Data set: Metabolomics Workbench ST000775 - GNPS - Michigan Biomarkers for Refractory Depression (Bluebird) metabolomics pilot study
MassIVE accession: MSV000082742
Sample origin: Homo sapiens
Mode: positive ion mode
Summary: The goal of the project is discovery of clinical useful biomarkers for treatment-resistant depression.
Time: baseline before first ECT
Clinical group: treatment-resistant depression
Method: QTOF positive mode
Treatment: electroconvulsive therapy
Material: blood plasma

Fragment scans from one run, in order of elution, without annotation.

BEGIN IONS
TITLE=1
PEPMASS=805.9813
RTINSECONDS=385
146.981 20
184.073 999
185.077 63
579.530 78
601.518 49
623.495 232
747.487 310
747.560 74
758.559 20
784.579 618
785.584 797
786.587 255
803.961 24
END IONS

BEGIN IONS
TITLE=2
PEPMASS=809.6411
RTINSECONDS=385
86.098 27
125.001 70
184.073 999
185.076 364
523.358 23
806.988 160
END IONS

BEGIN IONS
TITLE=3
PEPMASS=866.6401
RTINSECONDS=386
184.073 115
808.580 999
866.628 184
END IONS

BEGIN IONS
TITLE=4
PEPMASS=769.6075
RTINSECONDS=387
184.074 78
579.533 128
580.536 999
628.525 26
752.544 93
END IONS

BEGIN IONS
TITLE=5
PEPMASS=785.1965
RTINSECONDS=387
86.099 38
125.001 83
184.074 999
184.964 48
185.077 198
522.352 25
782.066 27
783.068 90
END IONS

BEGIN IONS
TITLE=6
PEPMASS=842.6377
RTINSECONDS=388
184.075 129
784.580 999
842.631 157
END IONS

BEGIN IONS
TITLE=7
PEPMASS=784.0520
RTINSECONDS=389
86.099 35
125.001 90
184.074 999
184.851 22
184.964 65
185.073 31
185.170 21
496.337 36
522.352 27
601.514 26
782.067 173
END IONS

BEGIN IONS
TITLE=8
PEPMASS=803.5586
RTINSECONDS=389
125.002 7
184.074 96
185.079 8
478.328 55
502.329 55
503.298 10
504.333 33
504.366 10
522.321 6
528.339 61
529.357 7
601.510 38
601.547 17
650.449 6
662.418 13
675.441 36
690.284 8
690.308 7
744.519 6
763.458 22
782.565 16
784.581 128
785.593 32
786.564 10
796.497 9
796.559 8
801.005 7
803.556 999
END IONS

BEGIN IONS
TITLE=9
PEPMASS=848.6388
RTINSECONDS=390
184.074 514
790.571 999
799.512 30
END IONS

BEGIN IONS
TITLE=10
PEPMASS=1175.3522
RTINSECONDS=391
184.075 162
731.597 24
732.605 32
746.568 65
747.573 72
758.566 359
759.571 161
760.554 33
766.569 83
772.586 54
773.578 58
781.542 77
782.561 250
784.583 999
785.586 353
786.590 66
792.605 26
793.595 43
794.586 36
797.565 28
806.547 56
806.580 85
807.552 93
807.590 82
808.543 27
808.585 328
809.578 67
1175.353 348
END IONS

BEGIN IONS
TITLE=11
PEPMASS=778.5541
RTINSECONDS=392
184.072 193
579.531 68
625.516 20
637.514 448
731.598 48
731.629 17
758.560 11
766.572 29
767.577 21
772.582 32
773.587 18
778.561 999
END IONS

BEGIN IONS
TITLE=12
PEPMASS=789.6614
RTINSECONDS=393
184.074 305
185.077 20
186.078 20
606.492 49
730.480 277
731.604 999
772.578 43
784.579 49
END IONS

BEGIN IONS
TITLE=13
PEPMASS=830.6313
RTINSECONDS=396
184.074 138
647.499 51
771.494 59
772.583 999
END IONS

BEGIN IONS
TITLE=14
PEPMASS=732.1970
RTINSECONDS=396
86.098 23
125.000 48
184.074 999
185.077 216
714.596 56
730.253 36
END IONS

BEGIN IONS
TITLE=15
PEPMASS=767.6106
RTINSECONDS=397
125.000 40
184.074 999
185.076 264
481.348 22
526.327 34
527.329 59
625.516 25
626.521 336
765.114 89
END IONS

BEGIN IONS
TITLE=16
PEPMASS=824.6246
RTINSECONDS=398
184.073 279
185.077 23
766.571 999
END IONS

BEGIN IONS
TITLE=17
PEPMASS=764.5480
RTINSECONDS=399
146.981 21
184.073 159
185.077 53
186.078 60
327.289 21
579.531 999
581.486 37
623.502 125
705.477 311
734.566 29
742.581 25
END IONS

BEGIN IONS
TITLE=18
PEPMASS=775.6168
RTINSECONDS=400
184.074 582
185.077 144
186.078 91
292.298 30
293.303 28
385.273 880
386.278 999
390.276 479
391.280 358
508.282 48
509.286 67
634.526 515
723.499 31
731.491 58
757.530 56
760.581 506
761.587 301
762.590 25
768.590 216
769.590 35
772.582 300
773.088 27
773.591 271
END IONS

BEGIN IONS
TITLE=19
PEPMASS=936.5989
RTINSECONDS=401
184.075 130
742.574 999
810.595 62
936.596 192
END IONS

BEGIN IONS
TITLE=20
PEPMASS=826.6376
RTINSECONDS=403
184.073 173
766.596 25
768.589 999
826.633 290
END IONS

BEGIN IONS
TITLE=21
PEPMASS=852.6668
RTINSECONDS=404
184.073 142
794.605 999
END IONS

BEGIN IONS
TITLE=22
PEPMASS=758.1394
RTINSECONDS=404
125.000 30
184.074 999
185.076 70
END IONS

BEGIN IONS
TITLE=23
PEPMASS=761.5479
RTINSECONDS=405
86.098 45
125.001 108
166.063 22
184.073 999
184.851 50
184.866 26
184.963 67
185.076 362
496.338 41
497.343 53
505.347 26
578.520 36
759.148 202
END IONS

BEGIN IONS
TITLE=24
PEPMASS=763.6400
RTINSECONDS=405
125.000 33
184.074 999
185.076 516
186.078 395
187.080 61
761.142 91
END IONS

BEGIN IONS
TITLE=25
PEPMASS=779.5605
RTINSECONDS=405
184.073 38
445.267 9
478.328 85
479.324 8
491.300 7
504.274 6
504.343 111
505.339 10
577.516 36
577.552 6
581.179 5
596.535 34
638.431 11
638.544 30
651.429 26
666.284 7
720.530 69
739.460 23
760.581 82
761.583 28
777.031 12
779.558 999
END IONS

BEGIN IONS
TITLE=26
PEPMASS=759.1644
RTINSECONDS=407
125.000 28
184.073 999
185.076 155
186.077 21
END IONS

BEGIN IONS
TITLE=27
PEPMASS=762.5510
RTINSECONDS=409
125.000 40
184.074 999
185.076 459
186.078 204
378.276 45
385.274 106
621.521 25
760.140 93
END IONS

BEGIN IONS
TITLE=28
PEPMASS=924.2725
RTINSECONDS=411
184.069 37
266.996 50
281.054 62
297.083 16
341.018 113
355.071 259
371.099 278
415.038 26
429.090 195
429.118 39
445.118 151
503.132 34
507.380 28
519.131 16
786.576 25
786.622 15
810.592 17
810.605 17
810.629 34
811.578 31
811.604 65
836.621 16
837.604 26
864.527 32
889.171 16
889.219 99
889.252 16
924.262 999
END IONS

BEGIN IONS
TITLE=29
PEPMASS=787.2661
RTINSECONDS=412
86.098 43
125.000 98
184.073 999
184.851 37
184.963 60
185.076 272
524.368 29
525.374 28
604.532 22
785.076 121
END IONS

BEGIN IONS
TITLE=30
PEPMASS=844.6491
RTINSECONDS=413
184.074 135
786.598 999
844.650 169
END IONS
